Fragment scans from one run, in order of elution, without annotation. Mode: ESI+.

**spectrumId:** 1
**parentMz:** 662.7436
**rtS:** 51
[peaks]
97.029 <117>
126.055 <261>
138.055 <296>
144.066 <396>
166.051 <89>
186.077 <536>
204.087 <595>
214.075 <169>
273.109 <275>
274.117 <106>
291.121 <999>
292.122 <125>
436.192 <241>
622.031 <717>

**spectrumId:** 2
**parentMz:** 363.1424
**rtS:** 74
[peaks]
86.036 <137>
110.072 <78>
111.055 <61>
113.071 <71>
129.104 <44>
140.070 <42>
176.070 <44>
232.110 <89>
260.104 <364>
261.110 <97>
278.114 <283>
279.119 <81>
304.094 <999>
305.099 <166>

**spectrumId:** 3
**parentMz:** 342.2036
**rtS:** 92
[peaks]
110.073 <151>
132.045 <534>
134.061 <173>
150.056 <130>
151.062 <170>
194.067 <213>
242.092 <220>
257.103 <185>
259.120 <428>
284.115 <886>
302.125 <411>
327.121 <999>
328.126 <114>
342.204 <91>

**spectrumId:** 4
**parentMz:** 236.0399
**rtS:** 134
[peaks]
79.056 <70>
116.049 <100>
120.083 <78>
123.080 <80>
134.059 <158>
135.080 <70>
144.045 <176>
162.055 <999>
163.069 <78>
164.066 <90>
200.002 <106>
202.019 <220>
208.063 <112>
220.029 <200>

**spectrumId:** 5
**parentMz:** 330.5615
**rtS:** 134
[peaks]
84.081 <108>
130.089 <81>
144.046 <84>
162.055 <999>
163.059 <82>
200.001 <94>
202.018 <103>
208.061 <165>
220.028 <79>
238.041 <93>
246.008 <220>
264.020 <213>
268.190 <152>
282.028 <237>

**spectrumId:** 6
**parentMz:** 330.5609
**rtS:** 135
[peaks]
84.082 <84>
130.087 <65>
144.046 <77>
162.056 <999>
163.058 <80>
200.001 <45>
202.018 <101>
208.062 <108>
220.031 <84>
238.040 <86>
246.007 <282>
264.018 <229>
268.192 <84>
282.030 <208>

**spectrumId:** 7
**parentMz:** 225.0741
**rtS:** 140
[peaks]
116.049 <136>
133.076 <87>
134.062 <93>
136.077 <81>
144.047 <145>
162.056 <999>
163.061 <80>
174.022 <163>
184.008 <107>
190.021 <91>
200.003 <83>
202.018 <225>
210.043 <110>
220.027 <194>

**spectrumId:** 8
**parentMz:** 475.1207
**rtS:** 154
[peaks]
70.063 <71>
130.051 <64>
147.080 <75>
150.038 <53>
168.050 <79>
184.045 <95>
214.054 <999>
215.063 <90>
233.081 <431>
234.087 <53>
247.042 <374>
248.048 <64>
354.104 <170>
473.244 <56>

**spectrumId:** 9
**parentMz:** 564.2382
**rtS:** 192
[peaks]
129.102 <73>
137.059 <67>
145.029 <173>
177.055 <999>
178.058 <101>
250.144 <123>
267.171 <593>
268.176 <97>
293.152 <68>
379.083 <62>
391.083 <65>
409.096 <65>
427.106 <65>
443.218 <120>

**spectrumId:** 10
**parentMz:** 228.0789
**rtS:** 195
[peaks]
77.039 <45>
123.044 <999>
133.099 <45>
149.061 <59>
160.991 <777>
161.996 <54>
165.056 <187>
167.071 <361>
179.002 <460>
184.992 <131>
197.012 <280>
203.002 <423>
215.024 <108>
221.012 <324>

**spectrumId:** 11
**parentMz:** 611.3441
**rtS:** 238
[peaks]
180.102 <123>
343.166 <571>
344.175 <999>
345.181 <542>
346.185 <140>
468.249 <173>
469.257 <110>
470.266 <337>
484.245 <303>
485.248 <250>
486.261 <423>
591.320 <118>
609.329 <694>
611.344 <558>

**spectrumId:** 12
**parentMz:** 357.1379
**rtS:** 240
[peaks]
105.070 <103>
171.117 <226>
229.160 <239>
253.088 <106>
271.098 <599>
272.102 <105>
275.165 <249>
281.081 <408>
298.085 <104>
313.108 <999>
314.114 <158>
336.234 <125>
355.118 <144>
355.248 <106>

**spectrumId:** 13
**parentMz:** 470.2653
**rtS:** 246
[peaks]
110.072 <598>
126.092 <72>
156.077 <949>
157.080 <66>
166.086 <98>
180.102 <200>
285.162 <54>
344.177 <93>
345.182 <999>
346.187 <191>
422.305 <148>
423.303 <66>
468.306 <808>
470.265 <449>

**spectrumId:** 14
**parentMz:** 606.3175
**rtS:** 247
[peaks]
206.118 <999>
207.121 <142>
236.128 <111>
277.192 <685>
278.194 <121>
344.174 <191>
359.161 <109>
440.255 <741>
441.251 <263>
458.265 <528>
459.269 <181>
468.250 <359>
593.333 <156>
606.318 <215>

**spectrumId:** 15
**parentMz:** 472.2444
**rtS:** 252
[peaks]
110.072 <49>
124.076 <49>
156.077 <88>
157.081 <36>
168.065 <77>
180.102 <999>
181.106 <127>
229.075 <39>
247.085 <35>
303.171 <141>
347.161 <154>
348.163 <33>
351.183 <44>
469.309 <66>

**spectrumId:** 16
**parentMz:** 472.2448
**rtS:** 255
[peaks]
124.076 <37>
168.066 <65>
180.102 <999>
181.106 <128>
303.172 <114>
304.174 <21>
347.161 <191>
348.163 <38>

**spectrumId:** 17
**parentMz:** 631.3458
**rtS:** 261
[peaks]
116.071 <21>
177.055 <30>
180.103 <63>
202.084 <102>
206.119 <22>
317.152 <22>
327.168 <999>
328.172 <209>
329.174 <20>
482.227 <26>

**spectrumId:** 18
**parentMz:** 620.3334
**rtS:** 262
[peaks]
206.118 <620>
250.108 <457>
277.191 <367>
363.192 <198>
373.177 <323>
393.971 <202>
454.271 <476>
455.987 <200>
466.234 <613>
468.248 <212>
472.282 <338>
477.990 <366>
540.006 <999>
558.017 <317>

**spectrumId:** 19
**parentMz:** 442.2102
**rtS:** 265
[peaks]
137.060 <999>
138.063 <119>
179.071 <107>
201.055 <195>
250.143 <435>
256.060 <124>
267.171 <190>
291.066 <125>
298.110 <92>
323.092 <753>
324.095 <140>
422.159 <150>
439.186 <169>
440.186 <68>

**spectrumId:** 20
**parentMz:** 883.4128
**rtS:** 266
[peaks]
250.144 <91>
315.134 <157>
323.093 <760>
324.095 <134>
422.161 <146>
439.188 <480>
440.190 <130>
493.196 <99>
589.254 <200>
590.259 <72>
617.249 <999>
618.253 <362>
619.257 <79>
883.413 <79>

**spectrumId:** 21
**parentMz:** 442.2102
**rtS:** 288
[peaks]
137.060 <999>
138.063 <128>
145.028 <212>
177.055 <500>
178.059 <70>
180.102 <91>
250.142 <84>
308.069 <339>
309.072 <78>
325.106 <73>
351.088 <323>
352.092 <132>
439.185 <112>
440.202 <78>

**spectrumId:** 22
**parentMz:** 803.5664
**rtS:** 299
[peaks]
159.117 <23>
281.227 <25>
323.237 <84>
324.241 <23>
341.248 <999>
342.251 <288>
343.255 <37>
355.264 <131>
356.267 <49>
359.258 <516>
360.261 <141>
373.274 <97>
374.278 <33>
377.269 <28>

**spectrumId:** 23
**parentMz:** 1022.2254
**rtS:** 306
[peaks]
159.117 <30>
337.253 <86>
343.264 <23>
355.263 <729>
356.267 <186>
357.271 <27>
373.274 <999>
374.277 <252>
375.280 <40>
391.284 <662>
392.288 <175>
393.291 <30>
817.580 <59>
818.584 <30>

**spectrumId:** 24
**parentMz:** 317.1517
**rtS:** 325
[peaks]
120.082 <69>
121.089 <54>
124.075 <52>
138.092 <93>
162.091 <53>
180.102 <999>
181.105 <126>
204.033 <238>
206.049 <296>
222.043 <220>
224.058 <204>
240.054 <155>
242.070 <89>
255.210 <48>

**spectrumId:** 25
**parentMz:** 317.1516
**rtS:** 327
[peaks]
120.082 <79>
121.089 <49>
124.075 <83>
138.091 <95>
166.083 <31>
180.102 <999>
181.105 <126>
192.034 <31>
204.033 <281>
206.049 <123>
222.044 <263>
224.059 <129>
240.056 <156>
242.069 <62>

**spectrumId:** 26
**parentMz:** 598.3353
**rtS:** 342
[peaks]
123.041 <22>
159.119 <21>
162.055 <999>
163.058 <119>
180.103 <26>
190.050 <432>
191.053 <44>
208.060 <498>
209.064 <63>
355.262 <31>

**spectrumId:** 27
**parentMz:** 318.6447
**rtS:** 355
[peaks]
121.101 <329>
133.102 <295>
145.101 <242>
147.116 <220>
149.095 <225>
159.116 <333>
199.148 <219>
202.017 <613>
206.013 <201>
220.030 <319>
238.039 <309>
246.006 <999>
264.018 <987>
282.028 <776>

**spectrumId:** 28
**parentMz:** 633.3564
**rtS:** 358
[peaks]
85.029 <173>
123.042 <196>
123.080 <125>
130.087 <167>
137.059 <120>
171.115 <172>
197.078 <268>
227.151 <119>
300.291 <143>
318.296 <167>
374.221 <171>
462.317 <151>
631.381 <120>
633.354 <999>

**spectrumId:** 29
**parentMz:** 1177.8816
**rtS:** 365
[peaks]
339.268 <63>
357.278 <999>
358.282 <256>
359.285 <35>
375.289 <158>
376.292 <41>
785.590 <95>
786.594 <52>

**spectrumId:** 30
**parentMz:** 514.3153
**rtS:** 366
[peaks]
86.098 <27>
104.107 <148>
124.039 <999>
124.999 <46>
125.043 <59>
159.116 <25>
162.113 <46>
184.073 <595>
355.263 <57>
496.307 <22>
500.316 <26>
511.299 <74>
512.307 <47>
514.315 <84>

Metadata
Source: Mus musculus
Mass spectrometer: maXis
Preparation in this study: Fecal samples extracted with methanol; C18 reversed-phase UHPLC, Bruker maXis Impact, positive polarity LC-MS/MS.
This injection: material: feces; extract: methanol; method: C18 RP-UHPLC, positive mode, maXis Impact
Title: SEED Mouse Fecal
